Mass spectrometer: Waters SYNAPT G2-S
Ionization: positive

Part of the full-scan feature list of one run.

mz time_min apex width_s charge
191.0006 15.94 9.2e2 38 -
579.2235 15.94 6.7e2 38 -
810.7514 16.02 5.5e3 24 1
551.5001 16.02 5.3e3 38 1
577.5155 16.02 3.7e3 34 1
836.7635 16.02 3.6e3 29 1
326.9646 16.02 3.0e3 193 -
475.1487 16.02 1.8e3 154 -
223.0630 16.02 1.8e3 122 -
721.2739 16.02 1.6e3 41 -
551.1777 16.02 1.2e3 34 -
579.5248 16.02 1.1e3 46 -
631.1262 16.02 7.7e2 26 -
824.7634 16.08 6.0e3 29 1
319.1528 16.08 4.6e3 248 -
283.0479 16.08 3.3e3 205 -
431.0841 16.08 3.1e3 88 -
825.7632 16.08 2.8e3 37 -
121.0287 16.08 2.0e3 197 -
579.5309 16.08 1.8e3 76 -
149.0596 16.08 1.8e3 226 -
505.0931 16.08 1.4e3 50 -
725.1450 16.08 1.3e3 54 -
774.1928 16.08 1.2e3 159 -
150.0268 16.08 1.1e3 154 -
617.1243 16.08 9.1e2 101 -
257.1165 16.08 8.7e2 83 -
517.1673 16.16 3.4e3 205 -
838.7802 16.16 3.0e3 26 1
618.0971 16.16 1.6e3 37 -
338.3402 16.16 1.2e3 83 -
208.0322 16.16 1.1e3 198 -
803.3288 16.16 1.1e3 76 -
556.2216 16.16 1.0e3 109 -
687.2401 16.16 9.3e2 26 -
180.1748 16.16 6.6e2 33 -
581.1759 16.16 6.5e2 38 -
475.0019 16.16 6.2e2 26 -
592.1495 16.22 3.4e3 243 1
109.1014 16.22 2.5e3 294 -
